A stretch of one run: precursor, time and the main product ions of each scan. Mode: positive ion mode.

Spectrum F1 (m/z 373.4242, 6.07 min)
- 107.9646,50
- 129.0675,51
- 135.0803,51
- 147.1183,51
- 149.0939,51
- 155.0803,55
- 157.0636,73
- 170.0890,54
- 171.0035,43
- 171.1336,65
- 179.8461,61
- 180.1130,48
- 191.1026,49
- 193.1295,49
- 197.1341,48
- 220.9355,43
- 223.0579,47
- 236.0727,55
- 251.1845,48
- 260.1518,53
- 273.1458,46
- 273.1852,43
- 277.1355,47
- 279.0830,64
- 297.1865,50
- 299.1917,54
- 307.0195,64
- 313.1765,75
- 317.1093,43
- 333.7538,53
- 347.1593,45
- 353.1493,58
- 355.2221,51
- 371.1648,59
- 371.2174,100
- 371.2924,43

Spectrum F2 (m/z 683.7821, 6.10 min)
- 131.0662,27
- 138.0257,30
- 172.0534,30
- 177.1612,27
- 179.0596,28
- 201.0837,29
- 231.0980,25
- 233.1591,25
- 253.1239,27
- 281.1972,29
- 301.1520,32
- 311.1358,26
- 341.2054,22
- 345.2071,100
- 345.2425,24
- 346.2014,44
- 347.2108,24
- 351.0396,24
- 359.2226,31
- 360.2073,25
- 361.2313,51
- 363.2207,24
- 365.1302,24
- 367.1862,28
- 373.2296,76
- 374.2612,27
- 377.0607,22
- 405.2647,30
- 453.2314,37
- 465.2173,25
- 473.2634,29
- 487.3595,25
- 490.7957,26
- 493.3554,23
- 557.3159,23
- 569.2856,25

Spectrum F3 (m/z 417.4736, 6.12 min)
- 126.1278,5
- 159.9866,5
- 165.0667,4
- 177.0852,4
- 181.0832,5
- 193.0833,11
- 194.0824,10
- 203.1030,7
- 221.1167,6
- 221.1405,6
- 222.1286,4
- 226.0000,6
- 231.1342,4
- 233.1144,100
- 234.1187,17
- 245.1511,6
- 248.1726,5
- 261.0989,5
- 262.0578,4
- 271.1641,4
- 272.0286,4
- 273.1519,4
- 285.1057,5
- 298.2834,4
- 329.1743,5
- 334.2368,5
- 337.2373,21
- 337.3064,6
- 338.2328,8
- 351.1738,4
- 354.0953,4
- 359.2227,4
- 359.2654,4
- 375.0776,4
- 399.2462,11
- 415.2555,10

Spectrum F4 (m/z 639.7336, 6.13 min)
- 146.1063,31
- 227.1229,34
- 235.1348,31
- 239.0867,29
- 249.1796,37
- 257.1055,31
- 265.1911,37
- 277.1715,40
- 285.1577,34
- 287.1500,35
- 301.1400,76
- 303.1930,31
- 305.1673,34
- 318.2471,32
- 328.2018,48
- 331.2212,31
- 334.3023,45
- 341.2075,32
- 345.1973,100
- 345.2524,38
- 346.4141,36
- 351.1790,37
- 353.0329,31
- 359.2114,53
- 360.2314,39
- 361.2302,72
- 363.2146,41
- 375.2680,37
- 392.2029,30
- 403.0289,34
- 425.2872,47
- 503.3035,37
- 593.3158,34
- 613.3410,31
- 636.3558,37
- 637.3247,33

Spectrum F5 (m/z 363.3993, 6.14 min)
- 94.0619,15
- 133.0990,16
- 139.0608,14
- 147.0241,14
- 147.1182,16
- 155.1099,17
- 165.0822,19
- 179.1050,16
- 189.1685,16
- 193.0824,15
- 203.0961,19
- 205.1118,19
- 207.1077,19
- 235.1306,74
- 236.1434,34
- 237.1345,18
- 238.1558,17
- 257.1447,15
- 266.1967,17
- 273.2213,16
- 274.1917,39
- 275.1918,17
- 283.3266,18
- 291.1931,15
- 292.2023,15
- 315.1884,20
- 320.1562,15
- 321.1647,62
- 325.1306,15
- 325.2153,17
- 331.2258,30
- 332.2280,15
- 343.1451,17
- 345.2397,25
- 352.1665,15
- 361.2354,100

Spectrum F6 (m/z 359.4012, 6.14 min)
- 125.0689,17
- 131.0891,16
- 137.0582,50
- 162.0518,16
- 173.0894,23
- 176.0430,16
- 181.0958,16
- 183.1211,20
- 191.0672,93
- 201.1629,18
- 215.1377,18
- 217.1237,18
- 225.1277,16
- 231.0959,17
- 233.1535,17
- 235.1290,100
- 245.1136,32
- 249.1461,52
- 259.1323,21
- 267.1577,24
- 268.1526,18
- 269.1407,28
- 274.1924,34
- 275.1890,25
- 281.1907,16
- 299.2004,21
- 301.1355,34
- 309.2024,16
- 317.2118,18
- 318.2402,18
- 319.2393,30
- 331.2202,23
- 341.0807,16
- 341.2110,73
- 343.2373,15
- 357.2352,25

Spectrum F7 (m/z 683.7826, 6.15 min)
- 122.0656,10
- 144.9879,10
- 154.0710,10
- 159.0370,10
- 175.1440,12
- 191.0641,9
- 195.1764,12
- 197.0782,9
- 211.0099,12
- 231.0951,12
- 245.1077,10
- 266.0766,10
- 292.1105,9
- 345.2033,15
- 346.2071,13
- 346.2404,10
- 349.1489,9
- 355.2384,10
- 359.2157,34
- 360.2431,10
- 361.1714,9
- 361.2258,16
- 361.2567,15
- 363.2142,100
- 364.2132,30
- 365.2220,21
- 367.2204,10
- 373.2372,11
- 375.2525,9
- 385.2291,9
- 387.2114,12
- 400.1388,9
- 419.2289,9
- 488.3342,9
- 598.3426,12
- 681.3882,14

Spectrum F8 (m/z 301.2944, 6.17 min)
- 105.0871,55
- 117.0758,60
- 135.0770,61
- 137.0971,52
- 144.0933,49
- 155.1148,71
- 155.9832,53
- 157.0991,76
- 163.1477,48
- 165.1614,48
- 170.0784,56
- 171.0840,51
- 175.1500,47
- 183.0456,61
- 183.1144,94
- 185.0862,72
- 189.1508,51
- 189.1673,73
- 191.1382,51
- 193.1154,84
- 194.1619,47
- 199.1138,54
- 204.1109,47
- 207.1702,100
- 217.0842,57
- 217.1693,55
- 219.1322,57
- 233.1521,49
- 239.0991,52
- 239.1761,51
- 241.0720,55
- 257.1886,52
- 261.1279,72
- 283.2063,87
- 285.2191,82
- 299.2208,79

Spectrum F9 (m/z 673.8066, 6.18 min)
- 116.9913,5
- 131.0435,5
- 149.0938,7
- 159.0394,10
- 171.1360,5
- 173.0533,8
- 175.1070,4
- 191.0656,19
- 201.0865,5
- 213.0899,5
- 231.0964,5
- 235.1313,15
- 261.1762,5
- 263.1314,5
- 274.1802,6
- 285.1430,4
- 289.1771,9
- 305.0909,4
- 305.1689,4
- 319.2260,5
- 321.1656,10
- 332.1561,5
- 337.2367,32
- 338.2397,9
- 341.2066,16
- 343.2241,7
- 357.1805,7
- 359.2176,100
- 360.2199,24
- 361.2335,37
- 361.2804,6
- 362.2371,10
- 363.2134,96
- 364.2170,14
- 375.2473,5
- 393.2611,5

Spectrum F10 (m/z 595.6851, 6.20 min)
- 120.0473,71
- 127.0343,45
- 156.0701,44
- 159.1096,49
- 168.0012,44
- 200.0974,45
- 215.0867,50
- 230.1130,52
- 241.1893,50
- 243.1194,49
- 249.1482,54
- 256.3181,44
- 257.0992,50
- 258.2808,74
- 262.0932,48
- 279.2289,48
- 297.8849,50
- 301.2215,48
- 302.1407,56
- 315.1936,49
- 321.0714,45
- 327.0811,49
- 347.1587,49
- 353.1749,46
- 359.2314,50
- 363.2077,100
- 363.2585,57
- 364.2141,56
- 384.3077,56
- 392.1909,64
- 397.1552,46
- 407.1772,49
- 465.0885,45
- 477.4055,64
- 503.3793,45
- 517.3615,52

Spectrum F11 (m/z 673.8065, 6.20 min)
- 131.0206,4
- 191.0660,15
- 205.0726,3
- 223.1248,4
- 235.1273,6
- 257.1130,10
- 259.1736,4
- 261.1101,4
- 262.0914,4
- 289.1932,4
- 315.1855,6
- 321.1692,4
- 331.1885,4
- 333.2127,3
- 335.1898,4
- 337.1638,3
- 337.2340,15
- 338.2379,9
- 341.2048,16
- 342.1982,4
- 343.2286,7
- 353.2010,4
- 357.1690,6
- 359.2186,44
- 360.2161,10
- 361.2342,28
- 362.2369,9
- 363.1030,4
- 363.2140,100
- 364.2183,11
- 365.2253,4
- 375.1836,5
- 543.3145,5
- 549.1360,4
- 549.2059,3
- 670.4820,4

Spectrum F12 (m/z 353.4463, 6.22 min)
- 62.0698,63
- 72.0922,67
- 96.9391,63
- 121.0946,67
- 123.0833,58
- 135.1147,64
- 137.1318,78
- 145.0141,70
- 151.1192,100
- 159.1170,64
- 160.1401,59
- 167.1024,58
- 169.1015,93
- 173.1327,66
- 197.2036,68
- 204.1409,59
- 209.0806,58
- 211.0992,88
- 213.9676,62
- 214.9932,60
- 221.1575,66
- 221.1983,58
- 223.1401,59
- 239.0931,63
- 257.1947,66
- 267.1254,73
- 276.1224,89
- 303.2365,75
- 309.2103,95
- 312.8329,66
- 314.3019,64
- 335.2073,86
- 335.2632,63
- 351.2135,71
- 351.2444,71
- 351.2729,60

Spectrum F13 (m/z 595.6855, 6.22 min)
- 111.0414,57
- 127.0365,48
- 147.1131,43
- 172.0585,47
- 173.0751,61
- 184.1075,51
- 243.0932,53
- 243.1162,46
- 245.0887,48
- 258.1017,58
- 266.1411,60
- 279.2387,66
- 283.9561,43
- 291.1588,49
- 303.1374,53
- 303.1997,52
- 315.1985,60
- 341.2309,52
- 361.1570,60
- 363.2082,77
- 366.1687,49
- 379.1689,55
- 387.1326,55
- 417.2712,48
- 509.2772,100
- 510.2722,46
- 517.2980,46
- 575.2725,54
- 578.3209,42
- 592.2789,60
- 593.3833,71

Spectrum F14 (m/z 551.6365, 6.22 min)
- 140.9604,48
- 156.0800,64
- 171.0620,58
- 183.0939,55
- 186.0888,53
- 200.0917,58
- 235.1286,52
- 251.1336,53
- 257.1059,60
- 269.1191,45
- 289.1018,68
- 290.9755,45
- 302.0818,48
- 311.1426,52
- 319.2202,49
- 335.1539,57
- 351.1326,48
- 355.1404,57
- 370.2038,47
- 384.2452,49
- 397.0599,70
- 465.2457,100
- 480.3136,56
- 507.1401,64
- 548.8701,52
- 549.3409,55

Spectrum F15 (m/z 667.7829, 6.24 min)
- 175.0831,7
- 182.1582,7
- 183.1396,8
- 196.0792,7
- 230.0797,8
- 233.0891,7
- 235.1288,7
- 236.1364,7
- 239.0976,20
- 257.1050,30
- 258.1112,8
- 267.0864,9
- 305.1150,6
- 327.1924,7
- 328.9257,7
- 329.0809,8
- 335.1865,16
- 337.1016,7
- 337.1418,7
- 337.2357,11
- 343.1851,7
- 345.2026,100
- 346.2095,23
- 347.2147,21
- 349.1767,7
- 353.2142,18
- 353.2639,40
- 354.2105,8
- 354.2673,14
- 358.2101,7
- 359.2132,8
- 363.2109,13
- 440.2521,7
- 451.2316,9
- 469.2335,7
- 533.2059,8

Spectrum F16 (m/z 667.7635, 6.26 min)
- 178.1236,2
- 195.0748,2
- 205.1210,2
- 212.0744,2
- 223.0634,2
- 229.0789,3
- 229.1542,2
- 239.0977,2
- 248.0408,2
- 251.1935,2
- 257.1035,3
- 269.1042,2
- 287.9258,2
- 303.1528,8
- 303.1999,2
- 304.1732,3
- 312.0943,3
- 335.1851,5
- 338.2496,2
- 343.2244,2
- 345.2027,100
- 345.3070,4
- 346.2078,28
- 347.2156,10
- 353.2173,4
- 353.2640,11
- 354.1971,2
- 354.2715,3
- 355.2702,2
- 355.7330,2
- 399.1876,2
- 407.2333,2
- 507.3058,2
- 513.3237,2

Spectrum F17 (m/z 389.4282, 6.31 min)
- 109.0629,7
- 109.1024,7
- 143.0515,6
- 149.0184,7
- 155.1048,5
- 173.0935,6
- 189.1027,5
- 201.0921,6
- 207.1377,6
- 224.0154,5
- 270.1810,6
- 273.1388,6
- 277.1790,8
- 280.9569,7
- 288.1690,6
- 302.1822,7
- 302.2057,5
- 302.9297,6
- 303.1548,6
- 304.1602,6
- 305.1742,6
- 315.1926,7
- 316.1990,8
- 332.1958,6
- 338.2314,6
- 343.1871,100
- 344.1884,24
- 345.1932,6
- 345.2217,11
- 346.1943,7
- 347.8634,5
- 353.9006,6
- 369.1719,6
- 371.1079,6
- 372.2294,8
- 387.2524,6

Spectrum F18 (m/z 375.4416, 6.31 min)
- 113.0632,36
- 127.0792,36
- 132.0863,39
- 153.0969,46
- 159.0870,62
- 160.0848,43
- 169.0576,35
- 175.0385,34
- 177.1241,36
- 179.1421,33
- 189.1273,32
- 191.0914,33
- 205.1547,38
- 215.0896,42
- 216.1588,38
- 221.1215,60
- 226.0986,33
- 230.1945,44
- 234.0378,34
- 251.1747,36
- 255.1060,34
- 263.1636,40
- 264.1942,35
- 269.1845,35
- 278.1362,38
- 307.1654,38
- 317.2138,60
- 322.2167,36
- 326.1139,59
- 331.1958,38
- 335.2242,33
- 335.2560,39
- 337.2365,41
- 351.1849,38
- 360.2578,34
- 373.2305,100

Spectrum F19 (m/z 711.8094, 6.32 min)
- 185.0103,3
- 196.1072,3
- 201.0847,6
- 209.1296,3
- 249.0823,3
- 253.0131,3
- 267.1548,3
- 278.1727,3
- 298.2525,3
- 301.1448,3
- 302.2375,4
- 303.0786,3
- 315.2077,3
- 316.1940,5
- 343.1862,36
- 344.1917,6
- 344.2328,3
- 345.2035,17
- 345.2523,4
- 346.2058,8
- 351.1924,3
- 359.2168,3
- 360.2159,3
- 361.2090,3
- 367.2776,3
- 371.2689,3
- 375.1816,3
- 375.2520,5
- 377.2549,3
- 389.2281,100
- 389.3829,3
- 390.2348,15
- 391.2066,3
- 391.2416,15
- 619.9313,3
- 709.4434,3

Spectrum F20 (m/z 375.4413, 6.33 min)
- 111.0814,37
- 127.0703,29
- 135.9765,29
- 136.1158,24
- 145.1005,34
- 159.1147,25
- 167.0821,25
- 179.0917,30
- 186.1352,25
- 189.1274,27
- 191.0173,32
- 195.1168,33
- 213.0435,25
- 219.0939,27
- 223.0875,24
- 226.9852,29
- 230.0770,32
- 248.0599,24
- 261.1441,24
- 261.1956,27
- 263.1606,30
- 279.2325,29
- 281.1540,26
- 286.1835,34
- 290.1416,28
- 300.2420,32
- 303.2244,24
- 304.2472,24
- 307.0855,24
- 318.2419,26
- 338.2793,26
- 353.1977,26
- 357.1745,41
- 358.3914,25
- 365.8571,27
- 373.2318,100

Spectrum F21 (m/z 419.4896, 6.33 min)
- 107.9666,54
- 129.0199,48
- 136.1204,53
- 173.1198,47
- 177.0845,55
- 188.0728,47
- 193.0879,49
- 206.1198,48
- 220.1052,46
- 226.1018,46
- 226.9462,46
- 232.1411,66
- 244.0995,52
- 251.1087,72
- 259.1386,55
- 271.1665,86
- 273.0897,53
- 293.1382,54
- 299.1536,57
- 305.2266,53
- 307.1518,54
- 311.1149,52
- 321.2397,95
- 331.1997,51
- 337.2344,58
- 339.2643,47
- 341.2240,63
- 345.1978,77
- 352.2299,54
- 359.2054,58
- 375.2097,48
- 393.2164,52
- 402.2707,52
- 404.3563,49
- 417.1748,51
- 417.2591,100

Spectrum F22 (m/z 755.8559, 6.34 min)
- 107.9708,4
- 158.9592,4
- 173.0570,4
- 226.9492,4
- 237.1436,5
- 249.1484,5
- 257.2493,4
- 307.1866,5
- 313.1324,5
- 315.2094,6
- 319.1886,4
- 343.1865,74
- 344.1874,11
- 345.1970,5
- 347.1998,5
- 355.2271,5
- 361.1612,5
- 367.1902,5
- 372.2363,5
- 383.2285,7
- 387.2078,5
- 389.2290,100
- 390.2353,44
- 391.2086,8
- 392.2504,5
- 395.1242,5
- 401.2976,5
- 405.2009,9
- 406.2067,5
- 417.2611,7
- 419.2818,5
- 420.2152,5
- 430.1633,4
- 465.2992,5
- 495.2002,5
- 510.1785,6

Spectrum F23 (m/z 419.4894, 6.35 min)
- 111.0814,43
- 116.9957,39
- 133.0210,37
- 134.1132,39
- 157.0861,39
- 177.1164,37
- 184.9808,37
- 191.1769,37
- 193.0935,38
- 201.0360,39
- 215.0637,42
- 231.1337,73
- 233.1351,37
- 237.1070,51
- 248.1435,57
- 251.1214,43
- 273.1490,41
- 277.1885,38
- 283.0622,43
- 305.1747,63
- 321.2035,43
- 333.1667,53
- 337.2392,100
- 339.1913,37
- 344.2259,41
- 345.2044,42
- 359.2172,79
- 363.1870,40
- 375.2221,77
- 377.2274,39
- 379.1618,47
- 383.2248,74
- 400.2549,37
- 417.2183,41
- 417.2675,66
- 417.3492,47

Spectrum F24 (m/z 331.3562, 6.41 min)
- 64.9122,54
- 95.0855,54
- 97.0981,53
- 105.0716,47
- 117.0733,60
- 133.0992,37
- 137.1033,75
- 145.0935,59
- 147.0762,42
- 171.1207,44
- 173.1305,37
- 181.0836,55
- 188.1113,41
- 193.0853,50
- 201.1659,40
- 207.0894,37
- 207.1438,74
- 211.0621,39
- 213.0699,41
- 215.1835,42
- 229.0765,40
- 233.1535,55
- 239.1426,39
- 245.1485,39
- 245.2326,60
- 246.0683,39
- 263.2384,43
- 269.1917,41
- 270.2307,57
- 273.1755,49
- 279.2295,37
- 281.0943,40
- 289.1389,81
- 293.2204,41
- 301.1670,48
- 329.2482,100

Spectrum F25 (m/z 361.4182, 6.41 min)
- 115.0564,7
- 119.0035,7
- 131.0870,7
- 138.0657,8
- 149.0989,7
- 169.0605,7
- 179.9609,7
- 181.0916,7
- 193.0549,7
- 193.0828,100
- 194.0871,23
- 197.1203,9
- 199.0695,7
- 209.0437,7
- 226.0184,9
- 229.0788,33
- 230.0887,10
- 231.1649,7
- 233.1128,21
- 234.1198,11
- 239.0534,7
- 244.8993,7
- 257.2401,7
- 263.1674,8
- 273.1821,7
- 283.2097,7
- 289.1736,7
- 295.1620,9
- 301.1290,7
- 318.2194,7
- 319.2352,7
- 321.2610,7
- 323.2110,7
- 341.2072,12
- 342.2026,9
- 359.2190,8

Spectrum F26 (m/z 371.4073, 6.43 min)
- 109.0631,69
- 137.0553,71
- 155.0011,62
- 157.0488,95
- 161.0910,81
- 181.0541,79
- 189.0675,81
- 205.1129,62
- 207.0951,64
- 211.0591,100
- 217.0758,60
- 227.1270,81
- 228.1409,83
- 229.0774,79
- 230.1255,60
- 243.1124,78
- 265.1139,71
- 271.1284,67
- 289.2074,62
- 290.3459,43
- 293.1522,62
- 299.0955,66
- 301.2014,74
- 301.2290,88
- 305.1400,79
- 307.0580,81
- 312.2181,81
- 321.1540,81
- 329.1647,62
- 331.1964,74
- 339.2317,60
- 352.2676,83
- 355.1450,84
- 369.1932,62
- 369.2447,88

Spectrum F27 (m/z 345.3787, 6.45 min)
- 99.0407,31
- 99.0783,27
- 137.0607,27
- 143.0844,38
- 143.1414,69
- 153.1342,27
- 167.0885,26
- 172.1241,25
- 173.0975,28
- 179.1445,100
- 183.1132,40
- 195.1138,39
- 213.0931,25
- 213.1260,62
- 216.1242,25
- 221.1951,27
- 229.1554,26
- 231.1408,37
- 239.1623,40
- 240.2459,25
- 243.2210,27
- 247.1711,28
- 249.1825,30
- 261.1915,35
- 265.1798,29
- 266.1858,41
- 276.1330,28
- 291.2138,36
- 297.2370,36
- 303.1575,30
- 307.1974,25
- 309.2183,32
- 327.2331,78
- 328.2354,26
- 331.2276,36
- 343.2265,70

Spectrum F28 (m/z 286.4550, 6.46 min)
- 117.0970,47
- 127.0795,65
- 137.0064,51
- 155.1844,62
- 168.0893,51
- 175.1099,44
- 201.1631,44
- 211.0101,46
- 217.0436,52
- 268.3002,100
- 277.2582,73
- 284.2955,46
- 284.3329,81

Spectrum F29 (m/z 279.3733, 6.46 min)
- 90.9071,11
- 95.0489,12
- 95.0836,16
- 109.0699,8
- 110.1044,8
- 113.0592,12
- 122.0723,9
- 124.1223,12
- 133.1014,9
- 135.1145,9
- 137.0626,8
- 149.0201,20
- 151.0731,9
- 151.1440,8
- 153.0234,10
- 162.1381,8
- 178.1294,9
- 179.1437,100
- 180.1431,25
- 181.1211,14
- 184.1404,9
- 195.0865,8
- 197.1873,8
- 199.1702,9
- 203.1772,8
- 207.1686,8
- 217.2107,8
- 219.1719,9
- 221.1562,15
- 221.2226,14
- 222.1590,18
- 237.1850,23
- 238.1916,14
- 239.1629,62
- 240.1722,38
- 241.2176,8

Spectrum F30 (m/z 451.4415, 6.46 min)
- 109.0631,90
- 117.0690,74
- 125.1046,68
- 129.9868,58
- 145.0983,76
- 157.1011,77
- 166.0526,74
- 167.1003,58
- 183.1051,74
- 186.1029,85
- 189.0879,58
- 203.1006,66
- 207.0923,58
- 209.0408,100
- 215.0726,56
- 221.1841,77
- 229.0765,68
- 233.1869,61
- 245.1174,73
- 254.0400,61
- 255.1924,65
- 273.1459,81
- 281.1210,71
- 295.0971,58
- 310.1872,79
- 341.1105,61
- 359.2336,79
- 370.9630,73
- 371.2313,65
- 372.2133,63
- 387.2549,65
- 409.1615,58
- 435.2541,61
- 435.3257,60
- 448.2984,85
- 449.3457,58

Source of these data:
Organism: Cyanobacteria
Mass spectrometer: maXis
Preparation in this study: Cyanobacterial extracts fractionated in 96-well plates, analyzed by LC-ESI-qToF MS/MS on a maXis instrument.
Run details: method: LC-ESI-qToF MS/MS, maXis
Data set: Cyanobacteria
